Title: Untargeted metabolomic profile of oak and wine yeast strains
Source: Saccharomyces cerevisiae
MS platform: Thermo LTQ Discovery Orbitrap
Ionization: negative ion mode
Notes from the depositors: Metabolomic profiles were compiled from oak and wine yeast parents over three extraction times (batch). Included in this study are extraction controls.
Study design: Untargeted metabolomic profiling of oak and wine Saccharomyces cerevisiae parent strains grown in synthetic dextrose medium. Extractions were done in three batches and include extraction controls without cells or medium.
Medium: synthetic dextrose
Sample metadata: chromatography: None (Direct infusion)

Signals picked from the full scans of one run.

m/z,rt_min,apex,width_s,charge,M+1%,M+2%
655.072,0.51,1.4e5,4,-,-,-
163.837,0.51,8.4e4,4,-,-,-
72.816,0.51,7.5e4,2,-,-,-
163.846,0.51,6.3e4,3,-,-,-
655.480,0.52,4.3e5,7,-,-,-
655.542,0.52,3.5e5,5,-,-,-
655.753,0.53,3.0e5,8,-,-,-
163.917,0.53,9.0e4,7,-,-,-
163.909,0.53,8.3e4,11,-,-,-
72.876,0.53,5.8e4,7,-,-,-
182.931,0.53,5.0e4,16,-,-,-
131.083,0.53,3.1e4,8,-,-,-
119.035,0.53,2.8e4,4,-,-,-
785.252,0.54,4.5e4,4,-,-,-
72.903,0.54,2.4e4,2,-,-,-
655.978,0.55,3.8e5,3,-,-,-
655.511,0.55,1.8e5,4,-,-,-
72.894,0.55,6.4e4,3,-,-,-
72.889,0.55,5.1e4,3,-,-,-
204.913,0.55,3.4e4,6,-,-,-
173.105,0.55,3.2e4,5,-,-,-
655.948,0.55,3.4e5,3,-,-,-
655.898,0.55,2.6e5,2,-,-,-
326.620,0.55,1.9e5,5,-,-,-
163.931,0.55,7.7e4,9,-,-,-
72.854,0.55,6.8e4,6,-,-,-
73.030,0.55,3.5e4,4,-,-,-
163.893,0.56,1.2e5,5,-,-,-
72.842,0.56,8.6e4,6,-,-,-
163.843,0.56,6.3e4,3,-,-,-
72.821,0.56,6.1e4,7,-,-,-
72.869,0.56,5.2e4,8,-,-,-
99.009,0.56,3.7e4,4,-,-,-
655.628,0.57,3.5e5,3,2,58,-
72.848,0.57,7.1e4,8,-,-,-
679.662,0.57,5.8e4,3,-,-,-
87.009,0.57,4.2e4,12,-,-,-
99.043,0.57,2.8e4,3,-,-,-
655.682,0.58,3.6e5,4,2,52,-
655.317,0.58,2.2e5,5,-,-,-
72.856,0.58,7.2e4,4,-,-,-
72.880,0.58,5.2e4,6,-,-,-
196.264,0.58,3.0e4,19,-,-,-
655.802,0.59,2.7e5,4,3,75,-
656.226,0.59,1.5e5,4,-,-,-
656.033,0.59,1.2e5,4,-,-,-
163.975,0.59,9.1e4,6,-,-,-
81.654,0.59,3.2e4,7,-,-,-
655.496,0.59,3.8e5,2,-,-,-
326.610,0.59,1.9e5,4,-,-,-
72.828,0.59,5.9e4,5,-,-,-
72.836,0.59,5.8e4,14,-,-,-
72.835,0.59,5.3e4,4,-,-,-
72.820,0.59,4.8e4,7,-,-,-
81.650,0.59,2.1e4,2,-,-,-
655.351,0.60,1.5e5,5,-,-,-
163.864,0.60,1.2e5,3,-,-,-
163.859,0.60,8.8e4,8,-,-,-
655.247,0.60,7.5e4,4,-,-,-
72.839,0.60,6.8e4,3,-,-,-
163.851,0.60,6.0e4,4,-,-,-
163.994,0.62,9.6e4,6,-,-,-
326.583,0.62,6.7e4,5,-,-,-
164.008,0.62,6.5e4,4,-,-,-
655.274,0.62,6.1e4,2,-,-,-
655.832,0.63,4.6e5,4,-,-,-
163.963,0.63,1.4e5,3,-,-,-
163.978,0.63,7.2e4,6,-,-,-
72.833,0.63,4.5e4,9,-,-,-
655.868,0.64,3.7e5,3,-,-,-
655.924,0.64,3.7e5,5,-,-,-
655.817,0.64,2.1e5,5,-,-,-
326.639,0.64,2.0e5,3,-,-,-
656.044,0.64,2.0e5,4,-,-,-
163.983,0.64,6.5e4,8,-,-,-
655.697,0.64,3.3e5,5,-,-,-
656.085,0.64,2.3e5,3,-,-,-
656.280,0.64,1.8e5,4,-,-,-
164.029,0.64,9.3e4,2,-,-,-
99.009,0.64,4.1e4,5,-,-,-
72.900,0.64,4.0e4,5,-,-,-
163.990,0.65,7.9e4,7,-,-,-
164.034,0.65,6.1e4,5,-,-,-
72.894,0.65,4.6e4,5,-,-,-
72.902,0.65,3.9e4,4,-,-,-
656.188,0.66,4.6e5,3,-,-,-
164.003,0.66,1.0e5,3,-,-,-
164.039,0.66,8.1e4,2,-,-,-
164.061,0.66,6.2e4,7,-,-,-
72.918,0.66,6.0e4,5,-,-,-
72.908,0.66,5.6e4,5,-,-,-
164.055,0.66,5.0e4,3,-,-,-
72.911,0.66,4.2e4,5,-,-,-
164.070,0.66,4.1e4,2,-,-,-
72.906,0.66,3.8e4,8,-,-,-
656.011,0.67,5.0e5,4,-,-,-
656.234,0.67,1.4e5,3,-,-,-
655.776,0.68,4.0e5,5,-,-,-
655.288,0.68,1.7e5,1,-,-,-
655.145,0.68,1.3e5,3,-,-,-
72.855,0.68,8.6e4,3,-,-,-
654.758,0.68,4.7e4,3,-,-,-
72.824,0.68,4.4e4,2,-,-,-
157.124,0.68,4.1e4,4,-,-,-
104.044,0.68,3.3e4,4,-,-,-
72.836,0.69,1.0e5,2,-,-,-
163.874,0.69,8.0e4,4,-,-,-
195.539,0.69,5.3e4,2,-,-,-
72.830,0.69,3.4e4,3,-,-,-
655.616,0.70,3.3e5,2,-,-,-
72.818,0.70,2.9e4,2,-,-,-
655.337,0.72,2.8e5,2,-,-,-
655.212,0.72,2.4e5,1,-,-,-
655.427,0.72,2.1e5,2,-,-,-
326.630,0.72,2.0e5,5,-,-,-
655.272,0.72,1.8e5,4,-,-,-
655.032,0.72,8.7e4,3,-,-,-
326.644,0.72,1.7e5,2,-,-,-
326.625,0.72,1.6e5,4,-,-,-
163.979,0.74,1.2e5,3,-,-,-
